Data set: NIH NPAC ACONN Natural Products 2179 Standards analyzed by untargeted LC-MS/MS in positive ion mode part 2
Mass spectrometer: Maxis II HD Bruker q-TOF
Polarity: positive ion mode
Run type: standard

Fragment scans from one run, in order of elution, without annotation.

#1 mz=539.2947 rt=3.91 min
peak_mz = [73.027, 85.027, 95.085, 97.030, 99.045, 109.029, 111.043, 121.069, 127.035, 132.994, 151.004, 172.993, 191.001, 209.012, 210.140, 221.126, 239.238, 247.023, 265.031, 313.274, 355.289, 539.293]
rel_int = [11, 7, 9, 11, 8, 26, 17, 6, 7, 22, 7, 12, 32, 11, 6, 6, 53, 8, 6, 18, 6, 100]

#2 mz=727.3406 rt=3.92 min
peak_mz = [83.048, 119.088, 123.045, 137.098, 147.080, 153.094, 165.091, 173.134, 177.090, 183.103, 189.131, 191.143, 201.127, 207.099, 219.138, 220.142, 225.115, 247.135, 265.146, 489.250, 549.277, 589.303]
rel_int = [37, 13, 81, 34, 32, 11, 100, 14, 24, 10, 17, 24, 24, 20, 47, 20, 11, 18, 11, 17, 16, 18]

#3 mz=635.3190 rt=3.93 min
peak_mz = [71.085, 79.020, 81.015, 109.103, 123.118, 149.095, 177.042, 193.038, 231.138, 233.157, 239.245, 240.085, 305.109, 313.276, 314.281, 323.117, 331.287, 389.165, 407.181, 449.183, 467.194, 539.291]
rel_int = [12, 100, 11, 15, 12, 30, 14, 35, 29, 18, 23, 11, 16, 81, 15, 14, 62, 12, 16, 17, 14, 24]

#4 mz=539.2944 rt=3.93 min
peak_mz = [73.028, 85.101, 103.033, 109.096, 111.045, 130.159, 131.169, 180.149, 190.999, 206.926, 222.226, 231.132, 236.165, 239.236, 253.200, 313.272, 314.279, 387.833, 425.291, 478.252, 509.161, 539.295]
rel_int = [15, 14, 13, 14, 42, 57, 16, 17, 15, 21, 14, 17, 12, 31, 15, 30, 12, 15, 14, 14, 14, 100]

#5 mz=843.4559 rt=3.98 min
peak_mz = [83.050, 105.032, 107.049, 123.042, 137.097, 149.098, 161.095, 171.078, 213.128, 215.142, 231.139, 233.155, 271.135, 273.147, 274.150, 299.202, 373.082, 373.153, 373.202, 433.055, 433.222, 434.228]
rel_int = [17, 4, 3, 3, 3, 25, 2, 5, 2, 5, 3, 3, 5, 12, 4, 2, 4, 4, 27, 2, 100, 15]

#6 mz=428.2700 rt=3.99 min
peak_mz = [79.053, 83.049, 91.052, 95.048, 105.038, 107.049, 121.069, 121.105, 122.942, 133.082, 137.068, 137.098, 149.097, 150.102, 152.954, 153.960, 191.107, 205.162, 212.978, 220.124, 224.130, 231.139]
rel_int = [4, 14, 3, 3, 3, 15, 4, 16, 3, 6, 3, 10, 100, 8, 3, 4, 12, 3, 5, 3, 3, 5]

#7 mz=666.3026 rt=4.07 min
peak_mz = [105.034, 109.101, 119.087, 133.102, 145.100, 157.101, 159.117, 171.118, 182.108, 183.115, 197.132, 211.148, 253.196, 281.191, 423.217, 523.276, 545.255, 563.262, 605.274, 606.280, 607.282, 666.302]
rel_int = [17, 6, 7, 5, 6, 14, 5, 7, 5, 7, 9, 7, 12, 14, 10, 4, 5, 5, 100, 44, 10, 41]

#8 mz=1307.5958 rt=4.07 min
peak_mz = [105.034, 109.103, 145.100, 157.102, 159.116, 183.116, 197.133, 223.149, 253.197, 263.179, 281.190, 282.200, 423.216, 485.234, 545.255, 605.274, 606.280, 607.280, 665.297, 666.234, 666.300, 667.306]
rel_int = [8, 3, 4, 5, 4, 4, 6, 4, 7, 3, 10, 3, 7, 4, 3, 53, 19, 6, 100, 3, 37, 10]

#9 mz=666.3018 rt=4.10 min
peak_mz = [105.035, 131.087, 143.086, 145.102, 159.117, 169.104, 183.115, 197.131, 211.147, 221.137, 225.167, 238.170, 253.196, 263.181, 281.186, 282.196, 363.199, 545.258, 605.273, 606.281, 607.278, 666.301]
rel_int = [13, 7, 7, 12, 6, 8, 10, 6, 15, 6, 6, 6, 10, 7, 8, 7, 8, 7, 100, 50, 11, 46]

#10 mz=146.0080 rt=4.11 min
peak_mz = [70.956, 78.015, 95.008, 96.000, 98.945, 104.014, 108.011, 109.961, 116.912]
rel_int = [16, 24, 98, 16, 8, 100, 20, 15, 18]

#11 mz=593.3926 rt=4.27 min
peak_mz = [79.020, 105.070, 107.089, 121.102, 123.115, 147.124, 149.139, 161.135, 175.149, 187.146, 189.164, 191.184, 201.164, 203.181, 204.185, 207.187, 215.180, 391.342, 409.352, 410.361, 437.341, 438.346]
rel_int = [38, 12, 16, 12, 14, 14, 46, 15, 12, 24, 33, 18, 31, 50, 13, 15, 26, 24, 26, 12, 100, 30]

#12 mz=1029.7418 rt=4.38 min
peak_mz = [95.087, 109.102, 121.100, 123.117, 133.103, 137.135, 147.117, 149.134, 175.148, 177.165, 195.177, 201.166, 203.180, 205.162, 213.166, 243.210, 409.346, 425.348, 437.347, 438.350, 455.352, 456.357]
rel_int = [33, 30, 30, 31, 25, 22, 29, 29, 16, 36, 24, 31, 52, 27, 22, 18, 68, 55, 98, 17, 100, 24]

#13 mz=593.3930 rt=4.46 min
peak_mz = [79.020, 95.086, 107.087, 109.102, 119.088, 133.101, 135.118, 147.116, 161.129, 163.149, 175.148, 177.166, 187.148, 189.164, 201.166, 203.179, 204.185, 205.161, 409.349, 410.348, 437.343, 455.354]
rel_int = [65, 27, 25, 19, 21, 38, 30, 22, 19, 23, 32, 22, 22, 62, 24, 71, 19, 29, 100, 19, 51, 22]

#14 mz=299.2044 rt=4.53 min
peak_mz = [91.051, 105.045, 105.070, 115.053, 119.086, 128.059, 131.091, 135.081, 147.081, 152.953, 156.091, 160.088, 163.116, 165.068, 169.101, 173.093, 177.091, 195.091, 199.110, 210.115, 215.144, 299.200]
rel_int = [26, 18, 26, 32, 33, 23, 22, 17, 39, 25, 17, 26, 17, 17, 22, 44, 40, 22, 16, 26, 16, 100]

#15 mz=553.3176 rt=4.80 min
peak_mz = [147.111, 175.007, 225.044, 251.048, 252.053, 253.057, 285.014, 299.061, 307.110, 308.109, 341.282, 355.071, 363.174, 364.122, 364.178, 365.187, 381.187, 419.239, 420.243, 457.205, 475.302, 476.295]
rel_int = [4, 4, 4, 90, 15, 3, 5, 3, 81, 5, 3, 6, 100, 3, 19, 3, 4, 73, 12, 3, 25, 5]

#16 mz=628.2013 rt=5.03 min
peak_mz = [73.046, 91.057, 167.056, 223.065, 225.044, 226.046, 281.052, 283.029, 285.011, 286.011, 297.085, 299.062, 300.063, 355.072, 356.070, 357.067, 359.029, 371.104, 372.105, 373.089, 429.090, 445.124]
rel_int = [19, 21, 20, 46, 100, 15, 14, 10, 50, 9, 14, 83, 19, 92, 22, 12, 23, 55, 11, 11, 16, 11]

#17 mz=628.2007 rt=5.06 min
peak_mz = [73.045, 91.057, 167.053, 223.064, 224.062, 225.041, 226.046, 267.000, 268.975, 281.052, 283.029, 285.008, 286.012, 297.083, 299.063, 300.061, 355.071, 356.072, 359.026, 371.102, 372.100, 429.091]
rel_int = [7, 18, 20, 47, 10, 100, 18, 9, 9, 14, 12, 42, 11, 10, 86, 13, 86, 31, 22, 61, 24, 13]

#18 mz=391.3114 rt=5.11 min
peak_mz = [75.024, 79.018, 80.022, 86.044, 93.035, 95.014, 95.083, 97.030, 101.041, 111.062, 113.025, 116.960, 117.073, 119.082, 133.931, 163.052, 163.829, 171.120, 294.207, 326.969, 327.993, 391.306]
rel_int = [1, 10, 1, 1, 1, 1, 1, 1, 1, 1, 1, 1, 4, 1, 1, 1, 2, 2, 2, 1, 1, 100]

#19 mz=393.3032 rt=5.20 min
peak_mz = [71.005, 90.977, 95.084, 107.084, 118.074, 125.111, 149.024, 150.028, 151.029, 152.170, 153.996, 163.867, 167.037, 168.004, 168.041, 170.992, 267.974, 281.174, 308.898, 310.900, 370.188, 393.298]
rel_int = [1, 1, 2, 2, 1, 2, 24, 20, 7, 2, 1, 1, 3, 1, 3, 1, 1, 6, 1, 1, 1, 100]

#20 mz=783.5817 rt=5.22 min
peak_mz = [115.076, 140.903, 162.893, 163.148, 181.125, 184.890, 191.010, 233.175, 322.933, 393.301, 394.313, 413.265, 414.269, 498.277, 524.105, 585.801, 590.049, 595.354, 665.038, 678.176, 727.468, 743.981]
rel_int = [8, 6, 6, 8, 5, 6, 6, 7, 7, 100, 15, 61, 18, 6, 6, 8, 6, 6, 6, 6, 8, 9]

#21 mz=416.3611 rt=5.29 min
peak_mz = [79.020, 80.024, 83.084, 93.071, 97.037, 97.065, 97.101, 100.077, 109.102, 111.117, 114.090, 121.098, 125.098, 135.118, 149.133, 153.130, 156.143, 303.305, 321.319, 322.322, 338.343, 339.341]
rel_int = [100, 6, 9, 7, 4, 6, 6, 8, 4, 4, 4, 5, 4, 4, 5, 8, 4, 9, 22, 5, 64, 14]

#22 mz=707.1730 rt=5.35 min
peak_mz = [91.058, 149.047, 167.055, 223.071, 227.042, 228.040, 283.040, 287.006, 289.009, 300.079, 301.061, 357.071, 358.073, 359.070, 373.107, 431.084, 432.090, 433.089, 447.113, 707.174]
rel_int = [1, 1, 1, 1, 1, 1, 1, 1, 1, 1, 1, 1, 1, 1, 1, 1, 1, 1, 1, 100]

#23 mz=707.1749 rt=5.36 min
peak_mz = [91.059, 116.070, 144.100, 149.046, 164.092, 167.054, 168.056, 225.012, 225.045, 250.062, 301.063, 302.056, 342.772, 357.066, 358.070, 359.066, 371.164, 374.101, 437.203, 615.400, 692.510, 707.173]
rel_int = [1, 1, 1, 1, 2, 1, 1, 1, 2, 1, 2, 1, 1, 1, 2, 2, 1, 1, 1, 1, 1, 100]

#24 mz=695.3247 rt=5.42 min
peak_mz = [80.946, 125.935, 190.903, 220.031, 270.889, 307.164, 308.165, 325.175, 326.179, 343.189, 353.174, 387.123, 388.120, 389.129, 405.053, 405.133, 405.258, 406.135, 407.134, 423.146, 508.212, 695.326]
rel_int = [2, 2, 1, 2, 1, 21, 3, 70, 8, 3, 1, 23, 6, 1, 2, 100, 1, 18, 7, 3, 1, 30]

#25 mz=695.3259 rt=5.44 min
peak_mz = [125.931, 190.915, 208.912, 283.850, 294.320, 307.167, 308.167, 325.136, 325.174, 326.174, 343.189, 355.906, 387.120, 388.126, 389.129, 405.134, 406.132, 407.125, 409.051, 423.144, 507.090, 695.325]
rel_int = [1, 2, 2, 1, 1, 22, 3, 3, 65, 14, 3, 1, 23, 1, 1, 100, 13, 2, 1, 4, 1, 45]

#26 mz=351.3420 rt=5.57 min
peak_mz = [72.044, 72.091, 99.055, 100.053, 111.086, 118.968, 127.086, 160.995, 162.124, 205.103, 266.009, 293.014, 296.337, 304.873, 311.800, 348.865, 349.030, 351.337]
rel_int = [2, 1, 11, 2, 3, 2, 2, 1, 2, 1, 2, 1, 4, 1, 2, 1, 1, 100]

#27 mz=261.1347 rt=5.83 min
peak_mz = [81.070, 105.034, 107.042, 110.962, 117.069, 118.075, 122.915, 133.103, 154.947, 162.981, 170.997, 189.005, 190.986, 204.127, 214.985, 216.116, 220.174, 220.891, 228.896, 246.893, 256.895, 261.132]
rel_int = [5, 4, 6, 6, 8, 5, 5, 4, 10, 4, 12, 6, 4, 5, 4, 4, 5, 5, 7, 4, 4, 100]

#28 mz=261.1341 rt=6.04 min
peak_mz = [92.948, 95.049, 105.047, 105.069, 116.970, 122.920, 123.047, 139.074, 148.089, 152.986, 156.963, 160.089, 164.107, 165.118, 170.994, 172.958, 176.003, 194.010, 199.144, 211.885, 230.882, 261.132]
rel_int = [10, 5, 11, 5, 7, 5, 5, 5, 7, 9, 6, 6, 8, 5, 24, 10, 15, 7, 5, 7, 7, 100]

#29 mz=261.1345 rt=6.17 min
peak_mz = [73.030, 74.937, 79.023, 93.955, 103.953, 105.046, 116.972, 122.926, 133.057, 134.840, 149.058, 152.984, 156.962, 160.059, 161.095, 194.014, 196.986, 209.882, 228.893, 229.123, 233.904, 261.131]
rel_int = [4, 5, 3, 3, 4, 3, 10, 3, 4, 4, 3, 3, 3, 3, 11, 3, 3, 4, 7, 4, 11, 100]

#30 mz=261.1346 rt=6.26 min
peak_mz = [102.945, 105.034, 105.068, 107.050, 124.936, 132.905, 132.939, 133.976, 136.099, 147.079, 149.063, 155.982, 161.100, 170.998, 172.964, 180.988, 189.006, 189.091, 194.011, 199.925, 228.894, 261.131]
rel_int = [4, 4, 4, 10, 6, 6, 5, 9, 7, 4, 4, 5, 6, 16, 6, 4, 5, 4, 11, 4, 5, 100]

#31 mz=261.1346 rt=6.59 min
peak_mz = [92.935, 107.050, 116.968, 122.061, 132.070, 133.103, 145.103, 146.092, 152.987, 170.968, 170.997, 171.949, 172.991, 180.992, 190.971, 200.035, 200.954, 220.878, 228.898, 246.901, 253.890, 261.132]
rel_int = [4, 4, 3, 5, 3, 8, 3, 4, 6, 4, 15, 4, 5, 5, 3, 5, 4, 10, 8, 6, 3, 100]

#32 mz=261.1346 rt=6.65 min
peak_mz = [74.938, 92.060, 92.948, 95.054, 110.964, 112.950, 128.066, 133.983, 145.063, 151.071, 155.952, 161.103, 162.105, 170.999, 176.003, 184.940, 189.109, 194.012, 210.881, 219.122, 227.063, 261.133]
rel_int = [4, 3, 3, 6, 4, 3, 3, 3, 4, 4, 4, 3, 4, 13, 6, 4, 7, 10, 3, 4, 5, 100]

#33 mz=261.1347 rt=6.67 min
peak_mz = [79.018, 104.909, 116.971, 124.936, 131.047, 134.094, 149.111, 159.085, 161.136, 164.107, 170.958, 170.996, 175.998, 180.984, 189.006, 211.082, 212.024, 220.867, 228.890, 233.902, 246.073, 261.133]
rel_int = [5, 4, 5, 5, 5, 5, 4, 5, 5, 4, 5, 14, 6, 9, 5, 9, 9, 4, 7, 8, 4, 100]

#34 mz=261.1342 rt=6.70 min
peak_mz = [91.049, 101.087, 103.062, 105.046, 105.073, 119.085, 149.084, 156.964, 161.097, 164.105, 164.963, 170.994, 182.955, 189.941, 193.985, 200.953, 204.007, 228.894, 233.906, 243.878, 244.116, 245.148]
rel_int = [55, 32, 33, 24, 46, 24, 31, 100, 64, 22, 25, 75, 23, 23, 27, 40, 27, 67, 22, 22, 26, 25]

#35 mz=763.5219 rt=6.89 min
peak_mz = [83.084, 90.975, 100.112, 101.071, 102.073, 102.128, 102.983, 103.077, 139.077, 163.004, 218.872, 265.940, 298.914, 327.090, 553.257, 607.247, 632.280, 664.329, 685.444, 686.440]
rel_int = [1, 4, 1, 100, 8, 13, 1, 1, 1, 1, 1, 1, 1, 1, 1, 1, 1, 2, 13, 5]

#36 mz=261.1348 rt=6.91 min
peak_mz = [79.021, 105.071, 110.960, 116.061, 122.062, 123.045, 124.935, 136.113, 147.084, 148.090, 152.952, 164.966, 171.000, 172.962, 180.992, 189.009, 194.012, 198.953, 210.887, 215.885, 228.890, 261.133]
rel_int = [3, 3, 5, 3, 4, 4, 3, 3, 9, 3, 6, 3, 10, 3, 5, 4, 5, 5, 3, 3, 6, 100]

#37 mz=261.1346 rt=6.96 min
peak_mz = [77.968, 92.952, 110.960, 120.958, 132.055, 133.981, 152.950, 156.961, 166.960, 168.065, 174.971, 177.903, 180.990, 187.115, 188.998, 190.989, 194.014, 202.039, 210.881, 218.120, 245.155, 261.133]
rel_int = [7, 5, 5, 4, 4, 8, 5, 7, 5, 5, 5, 9, 4, 6, 6, 14, 7, 6, 5, 5, 4, 100]

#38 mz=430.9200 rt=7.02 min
peak_mz = [90.977, 107.967, 119.086, 135.004, 142.999, 158.964, 181.086, 181.954, 200.864, 205.037, 211.083, 226.951, 228.952, 243.078, 283.174, 289.924, 294.954, 295.105, 311.279, 353.228, 359.205, 363.014]
rel_int = [93, 6, 6, 8, 12, 98, 6, 9, 6, 6, 9, 100, 7, 6, 8, 6, 7, 14, 7, 6, 7, 6]

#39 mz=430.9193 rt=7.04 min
peak_mz = [82.938, 90.977, 107.079, 115.962, 117.960, 133.994, 135.082, 142.999, 158.965, 159.968, 160.036, 226.898, 226.953, 227.950, 243.068, 264.122, 269.078, 295.079, 297.893, 298.975, 359.168, 365.024]
rel_int = [4, 88, 5, 8, 5, 6, 13, 6, 86, 11, 7, 4, 100, 11, 7, 5, 6, 7, 7, 8, 4, 5]

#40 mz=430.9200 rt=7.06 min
peak_mz = [80.944, 90.977, 158.966, 159.964, 172.958, 204.071, 204.989, 209.051, 217.024, 223.981, 224.927, 226.953, 227.957, 234.053, 238.017, 249.984, 292.224, 295.088, 305.125, 363.181, 371.165, 415.094]
rel_int = [5, 87, 79, 8, 7, 9, 7, 10, 11, 7, 6, 100, 9, 6, 8, 7, 8, 5, 7, 7, 6, 6]

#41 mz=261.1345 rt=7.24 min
peak_mz = [92.947, 105.069, 107.965, 115.966, 121.062, 122.062, 124.939, 128.065, 135.002, 146.070, 148.090, 154.967, 155.957, 161.098, 166.960, 170.994, 182.939, 188.997, 220.165, 228.897, 233.896, 261.131]
rel_int = [3, 5, 4, 5, 4, 4, 3, 8, 5, 3, 4, 3, 3, 8, 4, 22, 4, 6, 3, 8, 3, 100]

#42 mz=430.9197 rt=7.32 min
peak_mz = [90.977, 123.080, 124.093, 158.020, 158.964, 162.996, 175.978, 201.106, 226.952, 227.955, 240.928, 244.076, 295.000, 295.065, 304.980, 332.121, 338.913, 339.194, 362.974, 371.158, 371.185, 413.307]
rel_int = [79, 4, 7, 4, 42, 4, 4, 4, 100, 3, 3, 4, 6, 4, 6, 4, 4, 3, 5, 9, 8, 7]

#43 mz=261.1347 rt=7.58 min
peak_mz = [103.059, 105.071, 116.988, 121.063, 126.031, 145.068, 147.079, 154.948, 155.085, 170.998, 187.109, 194.017, 238.884, 261.132]
rel_int = [5, 2, 6, 4, 4, 5, 4, 3, 3, 3, 4, 11, 3, 100]

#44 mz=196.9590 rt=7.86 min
peak_mz = [71.953, 72.939, 74.929, 79.020, 90.946, 94.943, 101.911, 101.953, 104.946, 114.958, 119.935, 122.967, 134.956, 135.960, 138.952, 150.962, 152.966, 155.982, 168.964, 174.977, 178.945, 188.118]
rel_int = [21, 17, 18, 26, 8, 9, 14, 9, 9, 10, 9, 21, 100, 12, 12, 14, 26, 22, 17, 10, 9, 11]

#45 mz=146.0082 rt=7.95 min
peak_mz = [70.957, 71.928, 72.936, 77.987, 86.002, 86.993, 87.905, 88.911, 88.968, 90.947, 91.947, 95.008, 95.999, 104.015, 108.960, 116.008, 116.910, 134.921, 135.923, 136.918, 137.935, 138.943]
rel_int = [41, 21, 52, 13, 30, 22, 10, 9, 24, 75, 10, 100, 43, 54, 26, 14, 30, 75, 10, 17, 8, 8]

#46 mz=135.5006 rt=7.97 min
peak_mz = [71.927, 72.916, 72.935, 76.996, 77.988, 78.013, 86.993, 87.905, 88.972, 90.949, 92.980, 95.009, 95.999, 99.006, 103.901, 104.011, 105.046, 108.012, 108.960, 112.956, 115.982, 119.004]
rel_int = [8, 6, 32, 5, 15, 5, 56, 14, 7, 47, 5, 100, 89, 5, 5, 27, 5, 10, 24, 10, 8, 6]

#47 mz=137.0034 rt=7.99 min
peak_mz = [69.980, 70.983, 76.996, 77.988, 86.003, 86.993, 87.928, 87.999, 95.009, 95.976, 95.999, 97.004, 98.000, 98.999, 104.015, 107.000, 107.989, 110.998, 116.006, 118.946, 120.964, 125.011]
rel_int = [3, 2, 3, 23, 34, 89, 3, 4, 100, 3, 95, 11, 2, 4, 85, 6, 2, 2, 21, 2, 3, 9]

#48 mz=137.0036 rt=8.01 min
peak_mz = [74.975, 76.997, 77.988, 78.014, 86.003, 86.993, 87.926, 87.998, 90.002, 95.009, 95.978, 95.999, 97.005, 102.952, 104.014, 105.010, 107.003, 107.991, 116.006, 118.993, 120.961, 125.012]
rel_int = [4, 9, 24, 3, 22, 54, 4, 6, 3, 100, 2, 72, 4, 2, 37, 4, 4, 2, 20, 2, 4, 4]

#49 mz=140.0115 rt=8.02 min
peak_mz = [78.981, 78.998, 80.021, 80.992, 88.996, 93.976, 95.953, 97.007, 97.997, 98.896, 99.002, 101.994, 104.970, 106.956, 108.943, 117.015, 118.997, 119.016, 122.988, 124.964, 125.973, 132.000]
rel_int = [6, 31, 8, 49, 7, 12, 11, 100, 9, 10, 47, 12, 12, 7, 11, 40, 17, 11, 9, 38, 6, 10]

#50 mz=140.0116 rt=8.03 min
peak_mz = [78.994, 80.992, 96.002, 97.009, 98.002, 99.002, 100.010, 104.952, 106.956, 106.990, 108.972, 108.994, 110.011, 110.987, 118.006, 119.015, 122.979, 124.945, 124.966, 125.002, 125.968, 127.953]
rel_int = [18, 17, 10, 97, 15, 100, 14, 9, 14, 10, 10, 11, 15, 9, 10, 19, 17, 15, 55, 33, 15, 18]

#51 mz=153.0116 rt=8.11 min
peak_mz = [72.936, 78.013, 78.995, 79.020, 88.967, 90.947, 90.980, 97.008, 101.014, 104.994, 108.959, 108.990, 109.011, 110.019, 118.018, 120.940, 122.969, 123.008, 139.002, 140.981, 141.016, 143.967]
rel_int = [15, 8, 23, 14, 8, 35, 7, 100, 12, 13, 25, 15, 9, 16, 15, 6, 10, 19, 7, 36, 20, 6]

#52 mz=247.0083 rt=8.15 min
peak_mz = [80.992, 90.903, 97.011, 109.979, 125.003, 125.974, 127.987, 140.997, 143.012, 143.983, 153.893, 159.008, 161.995, 168.918, 168.991, 171.904, 171.983, 186.929, 187.003, 187.931, 189.915, 204.939]
rel_int = [3, 9, 5, 4, 23, 4, 4, 14, 48, 39, 11, 100, 3, 17, 39, 26, 4, 49, 66, 3, 5, 5]

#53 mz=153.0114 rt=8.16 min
peak_mz = [72.935, 78.996, 79.021, 90.948, 97.007, 101.017, 104.995, 108.960, 108.990, 109.012, 110.022, 118.019, 120.941, 123.008, 123.978, 125.959, 135.928, 138.952, 139.001, 140.978, 141.015, 150.955]
rel_int = [15, 33, 11, 20, 100, 8, 10, 8, 12, 15, 15, 12, 9, 23, 8, 7, 7, 7, 11, 23, 27, 13]

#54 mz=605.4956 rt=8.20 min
peak_mz = [137.926, 152.949, 155.934, 168.965, 170.959, 171.964, 173.943, 188.969, 247.934, 248.917, 250.910, 256.969, 319.931, 321.926, 341.930, 453.966, 536.489, 545.492, 545.999, 546.485, 565.957, 566.486]
rel_int = [12, 56, 23, 7, 100, 7, 5, 22, 9, 6, 5, 6, 12, 10, 5, 5, 8, 96, 16, 10, 7, 8]

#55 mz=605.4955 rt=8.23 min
peak_mz = [137.926, 150.947, 152.948, 153.945, 155.937, 168.962, 170.958, 173.943, 188.967, 247.935, 321.931, 489.491, 527.469, 536.488, 544.487, 544.997, 545.487, 545.994, 546.489, 565.968, 566.487, 575.499]
rel_int = [8, 4, 37, 5, 22, 6, 100, 7, 14, 10, 6, 5, 5, 8, 4, 4, 59, 13, 19, 11, 7, 12]

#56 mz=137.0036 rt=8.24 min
peak_mz = [77.000, 77.987, 78.016, 86.001, 86.110, 86.993, 87.025, 87.931, 87.998, 95.010, 95.999, 97.001, 99.118, 100.942, 100.981, 102.950, 104.015, 107.001, 107.949, 114.960, 116.008, 125.014]
rel_int = [2, 10, 3, 16, 3, 52, 3, 2, 5, 100, 60, 7, 2, 3, 2, 4, 21, 2, 3, 2, 5, 7]

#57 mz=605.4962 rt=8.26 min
peak_mz = [150.954, 152.947, 153.943, 155.933, 170.957, 172.955, 188.965, 189.974, 247.931, 342.915, 433.944, 453.947, 489.483, 526.974, 536.487, 545.491, 545.989, 565.967, 566.487, 566.951, 575.490, 575.982]
rel_int = [8, 51, 14, 31, 100, 6, 17, 7, 12, 6, 10, 6, 9, 8, 8, 68, 35, 8, 17, 8, 23, 7]

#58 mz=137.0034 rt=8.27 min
peak_mz = [74.010, 74.974, 76.993, 77.988, 78.016, 78.074, 86.003, 86.992, 87.925, 88.994, 90.970, 95.008, 95.975, 95.999, 97.000, 97.993, 99.006, 104.014, 111.847, 116.008, 118.992, 125.009]
rel_int = [6, 9, 6, 18, 7, 5, 21, 100, 7, 7, 6, 67, 6, 64, 17, 5, 5, 53, 7, 14, 6, 14]

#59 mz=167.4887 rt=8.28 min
peak_mz = [70.956, 79.021, 90.947, 92.996, 97.007, 100.002, 101.998, 108.016, 108.958, 109.006, 110.011, 116.911, 119.933, 120.941, 123.991, 134.920, 134.956, 135.930, 138.021, 150.951, 152.929, 152.968]
rel_int = [12, 28, 18, 14, 12, 100, 74, 27, 27, 55, 14, 22, 16, 12, 18, 50, 95, 13, 20, 18, 13, 53]

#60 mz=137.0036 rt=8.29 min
peak_mz = [72.938, 74.006, 74.970, 77.988, 86.003, 86.992, 87.926, 87.977, 90.011, 95.010, 95.086, 95.999, 97.002, 102.953, 103.945, 104.015, 105.006, 108.008, 109.004, 116.006, 116.910, 118.992]
rel_int = [4, 5, 5, 26, 38, 69, 4, 7, 4, 88, 7, 100, 21, 4, 4, 48, 11, 3, 6, 24, 6, 5]

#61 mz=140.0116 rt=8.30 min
peak_mz = [78.950, 78.996, 80.992, 81.016, 88.990, 92.995, 97.008, 99.003, 102.991, 104.971, 106.992, 108.999, 109.976, 110.988, 118.994, 120.025, 120.991, 122.951, 122.972, 124.963, 124.998, 125.974]
rel_int = [11, 19, 16, 7, 10, 9, 100, 18, 26, 9, 12, 9, 8, 15, 11, 8, 9, 9, 7, 31, 8, 23]

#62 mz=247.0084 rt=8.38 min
peak_mz = [97.005, 99.004, 108.919, 125.001, 126.924, 140.997, 143.013, 143.984, 153.896, 157.012, 159.007, 160.012, 166.995, 168.918, 168.991, 169.984, 171.906, 176.969, 186.928, 187.003, 189.917, 204.943]
rel_int = [9, 13, 6, 26, 5, 30, 71, 30, 23, 7, 100, 10, 5, 15, 47, 5, 45, 5, 34, 89, 7, 11]

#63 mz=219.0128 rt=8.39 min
peak_mz = [80.981, 97.009, 99.002, 106.080, 120.941, 122.983, 125.976, 127.003, 134.956, 140.997, 141.988, 142.976, 143.931, 143.984, 144.973, 150.953, 152.967, 157.015, 158.953, 159.008, 168.965, 201.008]
rel_int = [3, 17, 5, 3, 3, 4, 12, 3, 12, 16, 3, 8, 4, 36, 7, 5, 12, 3, 9, 100, 3, 10]
